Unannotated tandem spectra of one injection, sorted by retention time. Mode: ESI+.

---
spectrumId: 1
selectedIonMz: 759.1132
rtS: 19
ms2:
  623.0302: 14
  622.0288: 100
  138.0913: 14
  121.0640: 30

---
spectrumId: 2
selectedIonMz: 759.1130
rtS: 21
ms2:
  623.0316: 14
  622.0281: 100
  138.0905: 16
  121.0639: 37

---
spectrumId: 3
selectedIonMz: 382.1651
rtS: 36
ms2:
  301.1066: 5
  283.0960: 16
  220.0491: 33
  203.0410: 7
  202.0381: 93
  185.0308: 7
  184.0274: 100
  174.0431: 7
  156.0326: 8
  138.0217: 6
  84.9589: 7

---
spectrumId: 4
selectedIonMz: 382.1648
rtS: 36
ms2:
  301.1054: 6
  283.0952: 18
  220.0491: 33
  203.0414: 7
  202.0380: 97
  185.0302: 7
  184.0275: 100
  174.0431: 7
  156.0330: 12
  138.0226: 6
  84.9595: 7

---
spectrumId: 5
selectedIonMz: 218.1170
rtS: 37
ms2:
  192.0540: 9
  174.0439: 29
  158.0589: 5
  156.0324: 53
  146.0641: 38
  138.0218: 29
  137.0588: 100
  130.0652: 5
  128.0538: 29
  122.0569: 60
  119.0485: 21
  100.0741: 13
  82.0650: 4

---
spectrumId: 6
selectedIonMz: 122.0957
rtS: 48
ms2:
  106.0725: 10
  105.0693: 100
  105.0449: 5
  104.0571: 12
  103.0535: 62
  95.0484: 7
  79.0535: 35
  77.0381: 32

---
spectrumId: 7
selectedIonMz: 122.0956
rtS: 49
ms2:
  106.0729: 11
  105.0691: 100
  105.0443: 8
  104.0578: 9
  103.0533: 78
  95.0483: 9
  79.0539: 40
  78.0422: 5
  77.0382: 38

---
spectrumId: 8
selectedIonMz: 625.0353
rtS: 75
ms2:
  623.0319: 17
  622.0289: 100
  540.0062: 12
  477.9903: 4

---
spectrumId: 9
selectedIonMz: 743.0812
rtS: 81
ms2:
  645.0101: 10
  644.0096: 100
  643.9373: 5
  623.0319: 18
  622.0256: 59
  602.0604: 5
  122.0947: 5
  122.0567: 20
  105.0701: 8

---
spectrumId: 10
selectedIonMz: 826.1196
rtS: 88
ms2:
  623.0311: 18
  622.0292: 100
  205.0967: 12
  188.0693: 31

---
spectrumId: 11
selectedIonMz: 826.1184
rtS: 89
ms2:
  623.0320: 19
  622.0279: 100
  205.0956: 15
  189.0734: 5
  188.0699: 29

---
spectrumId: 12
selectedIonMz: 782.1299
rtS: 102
ms2:
  622.0286: 15
  161.1071: 16
  145.0833: 12
  144.0801: 100

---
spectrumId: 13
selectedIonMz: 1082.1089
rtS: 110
ms2:
  162.1101: 10
  161.1081: 46
  155.0333: 5
  145.0854: 13
  144.0802: 100

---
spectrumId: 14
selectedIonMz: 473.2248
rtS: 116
ms2:
  322.1375: 12
  294.1418: 13
  225.0759: 5
  224.0735: 22
  223.0710: 100
  196.0805: 5
  195.0753: 46
  171.0740: 4
  116.0693: 20
  86.0591: 4
  70.0670: 5

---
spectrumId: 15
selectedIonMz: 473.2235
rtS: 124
ms2:
  345.1313: 5
  322.1384: 6
  294.1463: 13
  224.0739: 9
  223.0708: 100
  196.0803: 7
  195.0761: 64
  116.0707: 13

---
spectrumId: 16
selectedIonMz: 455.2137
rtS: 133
ms2:
  294.1424: 13
  232.1440: 7
  224.0733: 11
  223.0711: 100
  196.0786: 6
  195.0758: 88
  166.0500: 4
  116.0694: 14

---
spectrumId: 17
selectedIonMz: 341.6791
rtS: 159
ms2:
  324.1288: 10
  306.1195: 14
  288.1087: 7
  267.1091: 5
  253.0926: 6
  252.1092: 6
  249.0985: 6
  235.0811: 4
  221.1037: 10
  207.0869: 6
  159.0759: 5
  156.0750: 4
  111.0740: 5
  110.0706: 100
  86.0963: 20

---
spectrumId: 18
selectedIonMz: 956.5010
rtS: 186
ms2:
  956.4995: 100
  771.4016: 34
  770.4030: 97
  753.3811: 15
  752.3921: 38
  742.4119: 16
  626.3519: 32
  498.2893: 29
  460.2204: 16
  459.2183: 46
  400.2260: 17
  399.2206: 62
  385.2055: 24
  328.1864: 28
  300.1533: 15
  286.1360: 16
  273.1171: 18
  187.1070: 36

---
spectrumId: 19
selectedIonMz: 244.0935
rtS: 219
ms2:
  244.0911: 16
  217.0755: 5
  216.0770: 55
  200.0816: 10
  199.0677: 14
  198.0652: 88
  173.0868: 18
  172.0856: 100
  170.0686: 29
  157.0632: 5
  147.0780: 4
  145.0754: 18
  131.0730: 5
  130.0666: 4
  124.0773: 4
  118.0642: 5
  103.0554: 7
  84.9607: 6

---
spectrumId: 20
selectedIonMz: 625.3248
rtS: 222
ms2:
  623.0320: 28
  622.0283: 100
  558.0165: 4
  540.0060: 13
  477.9879: 4

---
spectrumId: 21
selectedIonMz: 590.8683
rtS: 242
ms2:
  358.0332: 11
  357.0263: 100
  353.0146: 22
  341.1455: 20
  339.0169: 84
  338.1621: 11
  335.0055: 14
  329.0334: 25
  311.0230: 23
  275.1709: 11
  270.1787: 10
  256.0680: 13
  255.0627: 55
  242.1458: 11
  185.1272: 12
  157.1327: 26
  120.0789: 14
  86.0961: 16

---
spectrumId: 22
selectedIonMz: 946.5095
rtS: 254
ms2:
  615.3886: 7
  597.3782: 8
  571.3990: 7
  457.3686: 18
  440.3605: 32
  439.3568: 100
  423.3594: 11
  422.3480: 24
  421.3463: 83
  409.3453: 7
  403.3357: 10
  381.3167: 10
  219.1741: 8
  177.0389: 8
  163.0601: 22
  159.0274: 12
  145.0486: 7
  141.0174: 27

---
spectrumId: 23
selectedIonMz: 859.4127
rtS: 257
ms2:
  687.3206: 9
  686.3208: 44
  685.3121: 100
  588.2624: 16
  556.3331: 8
  452.2147: 21
  443.2485: 14
  355.1613: 9
  330.1657: 9
  323.1706: 8
  313.1583: 12
  302.1490: 13
  295.1837: 7
  234.1051: 9
  229.0919: 8
  226.1164: 8
  147.0728: 11
  136.0739: 8

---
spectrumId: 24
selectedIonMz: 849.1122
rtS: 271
ms2:
  598.0738: 23
  597.0695: 77
  581.0651: 9
  580.0646: 41
  579.0588: 100
  464.2834: 19
  364.0425: 9
  363.0387: 63
  346.0310: 8
  345.0275: 43
  327.0146: 30
  310.0130: 5
  309.0054: 26
  272.0630: 23
  271.0587: 88

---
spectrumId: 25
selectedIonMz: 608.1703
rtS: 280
ms2:
  608.1714: 100
  606.1875: 4
  550.1591: 12
  549.1587: 18
  520.1238: 4
  485.2476: 4
  484.2441: 16
  361.1729: 5
  304.1717: 5
  303.1700: 28
  287.1404: 6
  182.0812: 9
  181.1038: 7
  180.1009: 77
  164.0695: 5
  124.0745: 5

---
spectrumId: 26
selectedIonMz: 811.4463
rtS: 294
ms2:
  457.3630: 25
  456.3564: 26
  455.3509: 59
  439.3558: 18
  438.3423: 36
  437.3390: 100
  420.3334: 19
  419.3298: 24
  331.1413: 17
  262.1208: 31
  261.1841: 39
  245.1846: 20
  217.1381: 15
  201.1622: 15
  163.0605: 27
  159.0279: 21
  141.0170: 58
  86.0950: 20

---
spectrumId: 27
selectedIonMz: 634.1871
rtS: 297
ms2:
  634.1877: 100
  632.1855: 9
  617.1624: 2
  591.1688: 4
  590.1559: 3
  576.1752: 9
  575.1745: 22
  573.1788: 3
  519.1420: 2
  518.1321: 4
  429.1612: 2
  397.2697: 2
  388.2871: 3
  385.2115: 2
  355.2630: 3
  301.1536: 4
  223.1019: 2
  164.9184: 2

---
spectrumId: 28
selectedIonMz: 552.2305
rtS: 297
ms2:
  527.1963: 18
  512.2064: 17
  511.2021: 56
  509.1861: 26
  494.2002: 21
  493.1941: 71
  491.1808: 18
  431.2470: 33
  429.2318: 17
  414.2364: 25
  413.2356: 100
  412.2262: 28
  411.2224: 61
  396.2305: 26
  395.2251: 57
  394.2122: 20
  393.2094: 58
  147.1164: 12

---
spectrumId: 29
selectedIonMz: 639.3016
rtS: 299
ms2:
  639.3026: 23
  637.1929: 10
  636.1909: 36
  516.2306: 41
  432.1837: 11
  431.1795: 64
  430.1691: 15
  429.1661: 100
  413.1707: 16
  402.1755: 9
  401.1684: 10
  329.1494: 28
  328.1382: 17
  303.1280: 8
  302.1574: 13
  301.1549: 98
  257.1290: 12
  124.0768: 11

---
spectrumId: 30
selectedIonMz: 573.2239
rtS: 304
ms2:
  450.1449: 5
  449.1424: 30
  448.1391: 100
  291.1707: 5
  283.0598: 26
  166.0853: 28

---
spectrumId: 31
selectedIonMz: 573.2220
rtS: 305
ms2:
  450.1453: 6
  449.1412: 30
  448.1387: 100
  284.0639: 4
  283.0603: 21
  166.0853: 29
  148.0750: 4

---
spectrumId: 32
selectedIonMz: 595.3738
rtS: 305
ms2:
  544.3491: 7
  541.3419: 8
  531.2195: 5
  529.2189: 15
  511.2019: 12
  413.2380: 5
  395.2260: 7
  337.2551: 13
  314.1554: 24
  313.1516: 100
  305.0436: 12
  205.0951: 11
  202.0851: 11
  188.0670: 26
  165.0940: 5
  159.1193: 7
  146.0534: 7
  140.0730: 5

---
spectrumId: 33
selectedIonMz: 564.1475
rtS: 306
ms2:
  564.1439: 100
  562.3216: 6
  562.1505: 10
  561.3966: 5
  561.2995: 7
  511.2094: 5
  507.1356: 5
  506.1361: 12
  505.1342: 39
  491.2701: 5
  445.2301: 5
  427.2168: 6
  411.1989: 18
  288.1888: 4
  166.0851: 10

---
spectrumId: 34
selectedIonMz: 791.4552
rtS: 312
ms2:
  791.4563: 100
  788.9518: 1
  788.4625: 1
  551.2650: 1
  458.3754: 1
  441.3642: 1
  440.3619: 1
  439.3559: 1
  437.2927: 1
  422.3537: 1
  404.7108: 1
  404.2098: 2
  397.2231: 1
  331.0973: 1
  317.0865: 2
  86.0955: 1

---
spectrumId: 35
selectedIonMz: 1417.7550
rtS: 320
ms2:
  865.5485: 5
  847.5414: 5
  767.5825: 8
  376.2937: 6
  375.2892: 23
  358.2819: 25
  357.2786: 100
  339.2679: 5

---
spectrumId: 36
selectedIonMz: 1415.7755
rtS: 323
ms2:
  943.5214: 15
  798.4725: 9
  797.4695: 20
  635.4149: 15
  617.4048: 10
  600.3984: 12
  599.3939: 33
  442.3749: 31
  441.3728: 100
  424.3655: 30
  423.3618: 83
  405.3530: 9
  357.2795: 12
  305.0859: 8
  163.0593: 9
  159.0288: 8
  147.0639: 12
  141.0169: 11

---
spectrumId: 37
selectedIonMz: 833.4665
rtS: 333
ms2:
  833.4680: 100
  831.4502: 3
  630.3925: 2
  603.3763: 2
  445.2618: 2
  444.2247: 2
  443.1709: 2
  440.3638: 2
  425.2168: 2
  423.3564: 2
  359.0209: 2
  207.0752: 2
  187.0609: 2
  153.0516: 2

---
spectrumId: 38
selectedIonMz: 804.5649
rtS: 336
ms2:
  432.3094: 7
  415.2997: 23
  414.2961: 96
  413.2657: 100
  412.2529: 5
  411.2507: 9

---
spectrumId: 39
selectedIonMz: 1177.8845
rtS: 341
ms2:
  376.2919: 7
  375.2886: 26
  358.2817: 26
  357.2784: 100
  339.2674: 6

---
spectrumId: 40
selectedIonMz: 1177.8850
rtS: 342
ms2:
  376.2920: 6
  375.2888: 24
  358.2820: 25
  357.2785: 100
  339.2681: 6

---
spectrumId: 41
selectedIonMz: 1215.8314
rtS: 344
ms2:
  825.5439: 16
  824.5422: 54
  823.5385: 100
  805.5315: 5

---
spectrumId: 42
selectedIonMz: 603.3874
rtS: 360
ms2:
  601.3701: 6
  601.3325: 5
  428.3548: 6
  427.3537: 29
  309.0992: 6
  277.2128: 7
  219.1367: 8
  217.1225: 5
  205.1253: 9
  201.0924: 6
  191.1062: 10
  187.1142: 5
  179.1040: 5
  177.0916: 5
  175.0730: 11
  166.0952: 6
  165.0905: 100
  151.0771: 29

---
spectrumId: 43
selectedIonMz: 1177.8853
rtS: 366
ms2:
  787.5994: 4
  786.5959: 15
  785.5924: 26
  767.5820: 6
  393.2992: 4
  376.2924: 9
  375.2889: 35
  359.2850: 7
  358.2819: 53
  357.2787: 100
  339.2679: 13

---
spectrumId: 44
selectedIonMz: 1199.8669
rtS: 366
ms2:
  808.5777: 9
  807.5740: 17
  433.2922: 12
  417.2886: 4
  416.2853: 26
  415.2818: 100

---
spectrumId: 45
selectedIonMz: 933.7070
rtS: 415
ms2:
  646.4423: 4
  645.4346: 9
  637.4613: 7
  636.4584: 32
  635.4554: 84
  633.4397: 6
  373.2264: 10
  356.2186: 16
  355.2152: 100
  343.2208: 24
  338.2109: 8
  337.2040: 51
  331.2218: 4

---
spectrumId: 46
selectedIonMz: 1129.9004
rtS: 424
ms2:
  360.2965: 30
  359.2943: 100
  341.2840: 16
  323.2698: 5
  163.1481: 5

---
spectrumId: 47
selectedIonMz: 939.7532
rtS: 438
ms2:
  641.4928: 9
  640.4908: 41
  639.4865: 100
  375.2422: 15
  358.2335: 7
  357.2310: 34
  345.2368: 36
  339.2201: 17

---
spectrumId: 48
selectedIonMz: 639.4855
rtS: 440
ms2:
  639.4882: 31
  637.4812: 6
  376.2419: 10
  375.2426: 48
  373.2234: 6
  358.2353: 19
  357.2303: 87
  355.2193: 5
  343.2175: 10
  341.2129: 6
  340.2822: 12
  340.2269: 13
  339.2214: 100
  336.2532: 5
  322.2177: 5
  321.2072: 17
  313.2692: 5
  132.1010: 25

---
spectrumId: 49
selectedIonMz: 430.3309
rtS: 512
ms2:
  213.0084: 7
  184.8862: 6
  166.0841: 35
  121.0826: 18
  120.0800: 100

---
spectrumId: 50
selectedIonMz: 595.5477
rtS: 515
ms2:
  595.5480: 100
  579.5369: 3
  578.5411: 17
  577.5391: 26
  331.3044: 4
  327.2364: 4
  325.2527: 6
  313.2923: 3
  295.2857: 3
  273.1562: 3
  265.1102: 4
  247.2401: 5
  237.1088: 5
  223.0970: 3
  193.0794: 3
  184.8879: 5
  149.1317: 4
  117.0368: 4

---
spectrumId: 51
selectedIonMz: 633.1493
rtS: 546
ms2:
  633.1479: 100
  630.0674: 6
  357.0654: 17
  355.0710: 8
  301.0698: 7
  286.0060: 6
  285.0047: 6
  225.0403: 7
  184.8859: 5
  80.9489: 8

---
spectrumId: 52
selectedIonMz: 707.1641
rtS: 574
ms2:
  707.1699: 100
  237.1095: 8

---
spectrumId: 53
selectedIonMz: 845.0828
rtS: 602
ms2:
  845.0850: 100
  843.5694: 7
  295.1516: 7
  123.0397: 8
  117.0886: 6

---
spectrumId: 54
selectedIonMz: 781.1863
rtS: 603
ms2:
  781.1886: 100
  779.4647: 4
  371.1009: 5
  360.0304: 4
  359.0279: 6
  358.0648: 5
  357.0724: 4
  356.0708: 6
  355.0715: 6
  301.0605: 6
  299.0616: 4
  283.0476: 4
  281.0472: 6
  271.1170: 4
  266.9976: 4
  226.9514: 3
  223.0883: 4
  223.0612: 5

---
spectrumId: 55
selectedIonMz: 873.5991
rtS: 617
ms2:
  873.5996: 100
  311.1424: 4
  237.1113: 5

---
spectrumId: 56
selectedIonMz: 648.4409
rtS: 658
ms2:
  648.4423: 100
  645.5117: 4
  603.4167: 3
  453.2052: 4
  335.1425: 3
  329.1585: 3
  267.1185: 3
  253.1007: 4
  237.1067: 3
  235.1281: 4
  209.0806: 4
  197.0798: 7
  162.9996: 3
  123.0407: 5

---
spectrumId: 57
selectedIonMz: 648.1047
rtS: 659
ms2:
  648.1059: 100
  645.5417: 5
  645.4893: 3
  425.2199: 4
  369.1885: 4
  351.1774: 3
  309.1283: 4
  283.1127: 5
  259.0499: 3
  225.0761: 4
  209.0761: 4
  205.0840: 4
  198.0830: 3
  197.0759: 6
  181.0807: 4
  175.0322: 4
  123.0401: 7

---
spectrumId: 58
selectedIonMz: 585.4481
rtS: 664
ms2:
  585.4477: 100
  583.3653: 8
  583.2872: 4
  582.3694: 13
  529.3793: 6
  295.1512: 4
  281.1052: 4
  237.1113: 4
  209.0816: 7
  207.0975: 4
  197.0795: 7
  195.0946: 4
  181.0813: 7
  179.1070: 4
  123.0408: 10

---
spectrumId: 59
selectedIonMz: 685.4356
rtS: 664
ms2:
  685.4350: 100
  683.4641: 8
  683.3229: 6
  683.1401: 14
  682.7996: 19
  682.4645: 24
  682.1291: 15
  311.1468: 6
  309.1252: 6
  267.0858: 7
  255.1185: 6
  251.1260: 9
  237.1076: 11
  209.0760: 6
  206.0923: 6
  195.0917: 6
  137.0549: 7
  123.0413: 7

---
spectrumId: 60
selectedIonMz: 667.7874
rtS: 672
ms2:
  667.7874: 100
  665.3496: 3
  362.9229: 3
  353.1542: 3
  311.2926: 4
  249.1083: 3
  237.1080: 3
  226.9491: 6
  209.0784: 5
  195.0977: 3
  183.0950: 3
  181.0824: 3
  163.0699: 3
  162.9954: 3
  158.9634: 5
  147.0081: 3
  123.0398: 5
  80.9480: 3

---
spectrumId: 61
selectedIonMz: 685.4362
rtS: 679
ms2:
  685.4354: 100
  123.0427: 1

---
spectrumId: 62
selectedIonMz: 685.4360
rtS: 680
ms2:
  685.4363: 100

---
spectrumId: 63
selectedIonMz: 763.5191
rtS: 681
ms2:
  251.1251: 4
  226.9492: 10
  209.0732: 4
  102.0725: 11
  101.0702: 100

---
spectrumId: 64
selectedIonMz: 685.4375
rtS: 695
ms2:
  685.4379: 100
  683.4434: 2
  547.2647: 2
  367.1749: 2
  323.1499: 2
  322.9911: 2
  299.1184: 2
  238.1119: 2
  226.9519: 5
  216.9218: 5
  208.8883: 2
  193.0817: 2
  175.0320: 2
  158.9617: 5
  137.0580: 2
  123.0410: 2

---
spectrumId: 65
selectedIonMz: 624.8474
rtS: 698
ms2:
  623.0341: 17
  622.0276: 100
  558.0125: 4
  540.0078: 14
  226.9491: 5
  216.9221: 6
  158.9633: 5
  132.9869: 5

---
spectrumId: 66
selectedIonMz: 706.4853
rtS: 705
ms2:
  706.4824: 100
  311.1432: 3
  283.1139: 4
  251.1271: 4
  239.1235: 4
  237.1083: 4
  233.0229: 5
  230.9895: 3
  226.9471: 21
  223.0967: 3
  216.9208: 8
  177.0914: 5
  175.0361: 6
  158.9667: 13
  123.0410: 7
  90.9758: 7

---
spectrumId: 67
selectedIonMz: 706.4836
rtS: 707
ms2:
  706.4840: 100
  679.4553: 3
  298.9774: 3
  267.1181: 3
  252.8746: 3
  231.0578: 3
  226.9503: 21
  223.0930: 3
  216.9205: 8
  193.0807: 4
  162.9990: 5
  158.9630: 14
  156.9895: 4
  123.0392: 5
  107.9658: 3
  90.9750: 5

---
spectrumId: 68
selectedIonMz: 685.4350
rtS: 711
ms2:
  685.4373: 100
  683.4319: 3
  682.3314: 3
  294.9394: 3
  237.1072: 3
  230.9886: 3
  226.9503: 11
  218.9169: 5
  216.9203: 5
  197.0785: 4
  181.0825: 5
  175.0331: 3
  159.9668: 3
  158.9632: 8
  148.9829: 3
  137.0558: 3
  123.0383: 3
  90.9749: 4

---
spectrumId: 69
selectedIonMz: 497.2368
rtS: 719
ms2:
  495.2405: 11
  494.5626: 14
  494.3278: 15
  369.1807: 7
  307.1485: 6
  295.1507: 12
  237.1097: 8
  233.0322: 6
  226.9498: 28
  195.0997: 6
  181.0793: 7
  158.9636: 100
  139.0729: 7
  123.0421: 7
  121.0615: 8
  107.9694: 8
  90.9762: 70
  87.9774: 9

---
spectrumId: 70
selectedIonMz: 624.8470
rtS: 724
ms2:
  623.0316: 15
  622.0295: 100
  540.0050: 11
  477.9858: 6
  226.9525: 7
  216.9217: 7
  158.9631: 6

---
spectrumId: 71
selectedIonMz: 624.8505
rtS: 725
ms2:
  623.0311: 13
  622.0292: 100
  558.0138: 5
  540.0035: 13
  477.9920: 5
  475.9962: 5
  393.9661: 5
  226.9514: 5
  216.9222: 6

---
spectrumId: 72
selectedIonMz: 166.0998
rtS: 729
ms2:
  166.0970: 9
  164.1429: 5
  164.1177: 7
  149.0853: 6
  148.1183: 6
  148.0873: 8
  136.1136: 6
  125.0863: 16
  124.0862: 100
  123.0906: 9
  122.0826: 7
  121.0790: 5
  111.0906: 4
  110.0839: 5
  109.0733: 9
  108.0750: 4
  107.0607: 10
  83.0575: 5

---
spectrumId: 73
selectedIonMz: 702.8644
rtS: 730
ms2:
  430.9130: 7
  362.9260: 14
  294.9399: 5
  226.9513: 100
  158.9640: 20
  90.9761: 8

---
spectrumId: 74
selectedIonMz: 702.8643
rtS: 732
ms2:
  430.9101: 4
  362.9279: 10
  280.8931: 10
  226.9517: 100
  158.9634: 25
  90.9762: 12

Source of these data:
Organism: Acinonyx jubatus
MS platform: maXis
Preparation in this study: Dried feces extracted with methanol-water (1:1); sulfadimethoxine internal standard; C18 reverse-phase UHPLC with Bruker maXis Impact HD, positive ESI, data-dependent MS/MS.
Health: healthy
Time: DAY 46
Material: feces
Method: C18 positive ESI maXis
Study: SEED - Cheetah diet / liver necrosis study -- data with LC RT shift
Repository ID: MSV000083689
